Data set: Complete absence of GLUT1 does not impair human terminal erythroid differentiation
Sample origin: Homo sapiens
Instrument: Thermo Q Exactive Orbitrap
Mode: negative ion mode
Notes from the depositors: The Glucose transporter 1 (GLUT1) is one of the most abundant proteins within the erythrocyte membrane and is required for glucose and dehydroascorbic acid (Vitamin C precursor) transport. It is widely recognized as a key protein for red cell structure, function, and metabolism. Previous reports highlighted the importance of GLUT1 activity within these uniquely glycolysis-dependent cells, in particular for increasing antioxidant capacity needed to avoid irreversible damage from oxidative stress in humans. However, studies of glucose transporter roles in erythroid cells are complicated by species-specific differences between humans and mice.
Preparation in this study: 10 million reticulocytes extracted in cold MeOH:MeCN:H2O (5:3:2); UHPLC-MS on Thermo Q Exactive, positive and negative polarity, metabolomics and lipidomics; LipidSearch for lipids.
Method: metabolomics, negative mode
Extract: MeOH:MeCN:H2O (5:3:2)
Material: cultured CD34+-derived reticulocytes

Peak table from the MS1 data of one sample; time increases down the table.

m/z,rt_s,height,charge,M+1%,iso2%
765.526,121,1.9e4,-,-,-
251.165,121,1.9e4,-,-,-
826.523,121,1.6e4,1,62,-
761.516,121,1.6e4,-,-,-
782.497,121,1.5e4,1,52,-
959.526,121,1.4e4,2,82,-
770.569,121,1.1e4,-,-,-
806.497,121,1.1e4,-,-,-
888.468,121,9.9e3,-,-,-
343.231,121,7.9e3,-,-,-
802.560,122,4.6e4,1,52,-
135.065,122,4.0e4,-,-,-
479.205,122,3.6e4,-,-,-
738.508,122,3.6e4,1,30,-
297.170,122,2.7e4,-,-,-
860.544,122,2.5e4,-,-,-
762.564,122,2.3e4,1,52,-
429.180,122,2.3e4,-,-,-
87.043,122,1.6e4,-,-,-
874.512,122,1.5e4,-,-,-
283.191,122,1.4e4,-,-,-
797.516,122,1.4e4,1,79,-
844.605,122,1.3e4,-,-,-
828.575,122,1.2e4,-,-,-
135.063,122,1.2e4,-,-,-
856.509,122,9.9e3,-,-,-
235.133,122,7.7e3,-,-,-
819.593,122,7.0e3,-,-,-
197.154,122,5.1e4,-,-,-
861.551,122,2.9e4,-,-,-
862.558,122,2.8e4,1,39,-
455.267,122,2.2e4,-,-,-
505.335,122,2.0e4,-,-,-
830.591,123,4.0e4,-,-,-
169.122,123,3.2e4,-,-,-
154.062,123,2.6e4,-,-,-
806.583,123,1.8e4,1,33,-
736.492,123,1.3e4,-,-,-
752.560,123,1.1e4,-,-,-
373.045,123,1.1e4,-,-,-
859.531,123,1.0e4,-,-,-
736.549,123,8.5e3,-,-,-
847.582,123,7.9e3,-,-,-
729.563,123,7.4e3,-,-,-
313.165,123,6.5e3,-,-,-
266.151,123,6.3e3,-,-,-
508.192,123,5.4e3,-,-,-
258.052,123,4.4e4,-,-,-
150.888,123,4.1e4,-,-,-
243.196,123,3.7e4,-,-,-
283.264,123,3.1e4,1,21,-
191.107,123,3.0e4,-,-,-
403.252,123,2.5e4,-,-,-
873.512,123,1.7e4,-,-,-
533.351,123,1.4e4,-,-,-
313.238,123,1.4e4,-,-,-
403.288,123,1.4e4,-,-,-
455.277,123,1.3e4,-,-,-
391.316,123,1.3e4,-,-,-
815.562,123,1.3e4,-,-,-
447.064,123,1.2e4,-,-,-
225.007,123,1.1e4,-,-,-
513.237,123,1.1e4,-,-,-
118.898,123,1.1e4,-,-,-
778.559,123,1.0e4,-,-,-
166.992,123,8.1e3,-,-,-
493.335,123,4.1e4,1,28,-
267.114,123,3.2e4,-,-,-
377.272,123,2.0e4,-,-,-
219.102,123,1.9e4,-,-,-
146.023,123,1.4e4,-,-,-
451.291,123,1.0e4,-,-,-
233.154,123,8.2e3,-,-,-
617.481,123,6.0e3,-,-,-
391.288,124,2.3e4,-,-,-
339.236,124,1.8e4,-,-,-
521.388,124,1.4e4,-,-,-
817.578,124,1.1e4,-,-,-
257.212,124,9.3e3,-,-,-
456.271,124,6.8e3,-,-,-
128.034,124,5.8e3,-,-,-
311.223,124,6.2e4,-,-,-
241.180,124,4.5e4,1,18,-
389.273,124,3.8e4,-,-,-
408.267,124,3.0e4,-,-,-
357.246,124,1.7e4,-,-,-
380.280,124,1.3e4,-,-,-
689.582,124,1.2e4,-,-,-
391.305,124,1.1e4,-,-,-
378.293,124,1.1e4,-,-,-
363.185,124,8.8e3,-,-,-
450.296,124,8.8e3,-,-,-
677.549,124,8.6e3,-,-,-
256.236,124,8.3e3,-,-,-
704.568,124,7.1e3,-,-,-
536.380,124,7.0e3,-,-,-
190.099,124,6.3e3,-,-,-
167.143,125,2.6e4,-,-,-
299.043,125,2.5e4,-,-,-
421.148,125,6.1e4,-,-,-
309.171,125,5.8e4,-,-,-
824.548,125,5.9e4,-,-,-
685.964,125,5.5e4,-,-,-
764.523,125,4.7e4,-,-,-
724.485,125,4.7e4,-,-,-
698.470,125,4.6e4,-,-,-
375.112,125,4.3e4,-,-,-
253.181,125,2.9e4,-,-,-
214.859,125,2.9e4,-,-,-
383.174,125,2.7e4,-,-,-
697.463,125,2.5e4,-,-,-
297.153,126,5.4e4,-,-,-
710.470,126,5.1e4,-,-,-
100.932,126,4.5e4,-,-,-
150.888,126,3.4e4,-,-,-
919.759,126,3.1e4,-,-,-
796.513,126,3.1e4,-,-,-
180.032,126,2.3e4,-,-,-
728.560,126,2.3e4,-,-,-
312.149,126,5.4e4,-,-,-
243.160,126,2.2e4,-,-,-
723.980,126,2.0e4,-,-,-
684.455,126,2.0e4,-,-,-
361.142,127,2.9e4,-,-,-
257.211,127,1.7e4,-,-,-
345.168,127,5.5e4,-,-,-
379.216,127,2.9e4,-,-,-
403.252,127,2.6e4,-,-,-
181.159,127,2.5e4,-,-,-
259.134,127,2.2e4,-,-,-
443.141,127,1.9e4,-,-,-
265.181,127,1.7e4,-,-,-
378.132,127,1.6e4,-,-,-
468.234,127,1.4e4,-,-,-
236.105,127,8.9e3,-,-,-
93.000,128,5.7e4,-,-,-
446.170,128,5.1e4,-,-,-
843.518,128,4.1e4,1,67,-
323.186,128,3.9e4,-,-,-
793.502,128,3.5e4,-,-,-
190.099,128,3.3e4,-,-,-
301.040,128,3.2e4,-,-,-
524.278,128,3.0e4,-,-,-
451.270,128,2.8e4,-,-,-
373.044,128,2.5e4,-,-,-
75.989,128,2.2e4,-,-,-
315.254,128,1.9e4,-,-,-
73.577,128,1.8e4,-,-,-
351.072,128,1.6e4,-,-,-
76.986,128,1.3e4,-,-,-
297.280,128,1.2e4,-,-,-
736.492,128,1.1e4,-,-,-
223.133,128,9.6e3,-,-,-
421.262,128,9.1e3,-,-,-
437.290,128,8.0e3,-,-,-
347.262,128,7.3e3,-,-,-
257.175,128,5.0e4,-,-,-
232.183,128,2.4e4,-,-,-
911.456,128,1.6e4,-,-,-
256.200,128,1.3e4,-,-,-
760.513,128,1.0e4,-,-,-
173.044,128,6.8e3,-,-,-
467.231,128,3.9e4,-,-,-
357.246,128,2.7e4,-,-,-
279.160,128,2.3e4,-,-,-
405.267,128,1.8e4,-,-,-
220.146,128,1.2e4,-,-,-
232.178,128,1.1e4,-,-,-
531.248,128,8.8e3,-,-,-
819.518,129,5.6e4,1,49,-
219.175,129,3.4e4,-,-,-
869.533,129,2.3e4,1,58,-
568.361,129,2.0e4,1,42,-
729.563,129,8.7e3,-,-,-
131.989,129,5.3e3,-,-,-
389.182,129,2.6e4,-,-,-
225.007,129,2.2e4,-,-,-
118.898,129,1.9e4,-,-,-
207.138,129,1.2e4,-,-,-
373.063,129,9.4e3,-,-,-
285.083,129,5.1e3,-,-,-
169.065,129,4.4e3,-,-,-
167.019,130,4.7e4,-,-,-
845.533,130,4.1e4,1,60,-
224.031,130,2.9e4,-,-,-
445.084,130,2.8e4,1,30,-
499.071,130,2.6e4,-,-,-
239.165,130,2.5e4,-,-,-
769.502,130,2.3e4,1,38,-
313.181,130,1.8e4,-,-,-
526.090,130,1.6e4,1,48,-
501.069,130,1.5e4,-,-,-
240.064,130,1.3e4,-,-,-
463.095,130,1.3e4,-,-,-
816.576,130,8.7e3,-,-,-
183.138,130,2.3e4,-,-,-
623.164,130,6.4e3,-,-,-
387.257,130,4.5e3,-,-,-
279.196,130,4.1e3,-,-,-
319.227,131,2.5e4,-,-,-
243.196,131,1.9e4,-,-,-
271.191,131,2.8e4,-,-,-
539.338,131,1.9e4,1,39,-
141.054,131,9.7e3,-,-,-
341.251,131,8.5e3,-,-,-
221.154,132,5.1e4,-,-,-
185.081,132,8.0e3,-,-,-
333.156,132,2.3e4,-,-,-
797.520,132,7.4e3,-,-,-
662.354,133,6.4e4,-,-,-
211.170,133,5.6e4,-,-,-
795.518,133,4.6e4,-,-,-
423.112,133,2.9e4,-,-,-
413.166,133,1.2e4,-,-,-
909.549,133,1.0e4,-,-,-
161.099,133,1.0e4,-,-,-
450.262,133,9.6e3,-,-,-
213.149,133,7.7e3,-,-,-
598.370,133,6.6e3,-,-,-
475.383,133,5.8e3,-,-,-
507.121,133,5.8e3,-,-,-
619.421,133,2.5e4,-,-,-
363.184,133,2.2e4,-,-,-
291.160,133,2.0e4,-,-,-
345.283,133,1.3e4,-,-,-
144.044,133,1.2e4,-,-,-
373.277,133,1.0e4,-,-,-
261.149,133,9.3e3,-,-,-
355.248,133,9.2e3,-,-,-
94.979,133,8.9e3,-,-,-
325.257,133,8.2e3,-,-,-
419.300,133,6.7e3,-,-,-
135.044,133,6.5e3,-,-,-
118.014,133,6.2e3,-,-,-
701.534,133,5.1e3,-,-,-
456.344,133,2.2e4,-,-,-
239.128,133,8.5e3,-,-,-
247.170,134,6.1e4,-,-,-
293.212,134,4.9e4,1,25,-
291.196,134,4.3e4,-,-,-
197.154,134,4.1e4,-,-,-
333.243,134,2.0e4,-,-,-
564.344,134,1.7e4,-,-,-
211.045,134,6.2e4,-,-,-
408.267,134,6.0e4,-,-,-
507.190,134,5.7e4,1,35,-
847.548,134,4.7e4,1,50,-
118.961,134,4.1e4,-,-,-
884.537,134,4.0e4,-,-,-
513.237,134,3.1e4,-,-,-
871.547,134,3.1e4,1,53,-
446.241,134,2.9e4,-,-,-
839.564,134,2.5e4,-,-,-
427.067,134,2.3e4,-,-,-
573.309,134,2.1e4,-,-,-
537.382,134,2.0e4,-,-,-
684.956,134,2.0e4,-,-,-
263.165,134,2.0e4,-,-,-
427.218,134,2.0e4,-,-,-
611.329,134,1.9e4,-,-,-
378.276,134,1.7e4,-,-,-
620.424,134,1.6e4,-,-,-
529.138,134,1.6e4,-,-,-
521.219,134,1.5e4,-,-,-
342.176,134,1.5e4,-,-,-
509.260,134,1.4e4,-,-,-
565.346,134,1.3e4,-,-,-
344.270,134,1.2e4,-,-,-
417.267,134,1.0e4,-,-,-
285.207,134,9.9e3,-,-,-
763.510,134,8.9e3,-,-,-
462.116,134,8.1e3,-,-,-
317.212,134,7.6e3,-,-,-
771.518,135,5.8e4,1,57,-
526.294,135,3.5e4,1,42,-
833.517,135,2.8e4,-,-,-
832.606,135,2.6e4,-,-,-
700.480,135,2.1e4,-,-,-
379.216,135,1.9e4,-,-,-
405.122,135,1.9e4,-,-,-
527.253,135,1.8e4,-,-,-
700.528,135,1.8e4,-,-,-
672.453,135,1.7e4,-,-,-
481.301,135,1.7e4,-,-,-
285.243,135,1.6e4,-,-,-
267.196,135,1.5e4,-,-,-
744.139,135,1.2e4,-,-,-
788.579,135,1.1e4,-,-,-
381.259,135,8.8e3,-,-,-
330.291,135,8.6e3,-,-,-
378.292,135,3.4e4,-,-,-
339.236,135,3.2e4,-,-,-
281.212,135,1.9e4,-,-,-
743.486,135,1.9e4,-,-,-
910.453,135,1.9e4,-,-,-
860.540,135,1.5e4,-,-,-
752.561,135,1.4e4,-,-,-
790.595,135,1.1e4,-,-,-
593.392,135,9.7e3,-,-,-
404.291,135,9.4e3,-,-,-
156.066,135,7.5e3,-,-,-
155.070,135,7.2e3,-,-,-
283.228,135,3.5e4,-,-,-
528.272,136,3.1e4,-,-,-
506.348,136,1.4e4,-,-,-
136.897,136,1.2e4,-,-,-
353.198,136,6.0e4,1,20,-
313.238,136,4.0e4,1,17,-
412.171,136,3.4e4,-,-,-
367.214,136,2.1e4,-,-,-
405.303,136,1.2e4,-,-,-
308.197,136,9.5e3,-,-,-
601.109,136,8.9e3,-,-,-
704.596,136,6.4e3,-,-,-
797.533,136,3.9e4,1,45,17
335.150,136,3.5e4,-,-,-
859.533,136,2.2e4,-,-,-
311.259,136,1.3e4,-,-,-
405.286,136,9.4e3,-,-,-
272.231,136,7.3e3,-,-,-
392.319,136,6.8e3,-,-,-
425.185,137,5.6e4,-,-,-
505.211,137,4.6e4,-,-,-
403.288,137,3.5e4,-,-,-
455.276,137,2.0e4,-,-,-
671.417,137,1.8e4,-,-,-
687.411,137,1.7e4,-,-,-
373.277,137,1.5e4,-,-,-
469.283,137,1.4e4,-,-,-
257.212,137,8.5e3,-,-,-
459.205,137,3.4e4,-,-,-
769.502,137,2.9e4,1,47,-
241.038,137,2.2e4,-,-,-
307.202,137,1.9e4,-,-,-
224.031,137,1.8e4,-,-,-
240.063,137,1.8e4,-,-,-
909.549,137,1.7e4,1,53,-
600.109,137,1.7e4,-,-,-
573.090,137,1.7e4,-,-,-
413.166,137,1.6e4,-,-,-
591.389,137,1.2e4,-,-,-
371.065,137,1.0e4,-,-,-
514.239,137,1.0e4,-,-,-
561.379,137,9.7e3,-,-,-
619.483,137,8.1e3,-,-,-
417.303,137,7.7e3,-,-,-
575.088,137,6.6e3,-,-,-
169.065,137,6.2e3,-,-,-
243.123,137,5.8e3,-,-,-
295.227,138,6.4e4,1,15,-
431.218,138,1.3e4,-,-,-
745.138,138,8.5e3,-,-,-
869.554,138,8.2e3,-,-,-
771.573,138,7.9e3,-,-,-
701.537,138,7.0e3,-,-,-
823.548,138,2.9e4,-,-,-
707.393,138,1.1e4,-,-,-
315.254,138,1.1e4,-,-,-
161.099,138,9.4e3,-,-,-
227.056,138,8.6e3,-,-,-
333.243,138,6.4e3,-,-,-
475.320,138,2.8e4,-,-,-
299.222,138,2.2e4,-,-,-
431.211,138,1.3e4,-,-,-
319.227,138,9.5e3,-,-,-
378.304,138,7.2e3,-,-,-
602.333,139,3.6e4,1,36,-
343.267,139,2.8e4,-,-,-
455.247,139,2.7e4,1,30,-
264.160,139,1.9e4,-,-,-
381.195,139,1.6e4,-,-,-
165.018,139,1.4e4,-,-,-
873.564,139,1.3e4,1,71,-
249.185,139,1.2e4,-,-,-
585.528,139,1.0e4,-,-,-
825.552,139,1.0e4,-,-,-
185.081,139,1.0e4,-,-,-
242.176,139,9.9e3,-,-,-
876.506,139,9.5e3,-,-,-
715.610,139,7.2e3,-,-,-
598.370,139,7.1e3,-,-,-
133.990,139,6.4e3,-,-,-
575.314,139,2.5e4,-,-,-
505.375,139,2.0e4,-,-,-
572.481,139,1.4e4,-,-,-
289.087,139,5.6e3,-,-,-
409.262,140,7.1e3,-,-,-
159.101,140,5.9e3,-,-,-
279.233,140,5.7e3,-,-,-
582.510,140,4.1e4,1,41,-
145.049,140,2.9e4,-,-,-
343.170,140,2.8e4,-,-,-
239.077,140,2.7e4,-,-,-
599.500,140,1.4e4,-,-,-
118.898,140,1.2e4,-,-,-
447.063,140,9.1e3,-,-,-
613.559,140,8.9e3,-,-,-
157.049,140,8.6e3,-,-,-
821.533,140,7.6e3,-,-,-
129.018,140,7.1e3,-,-,-
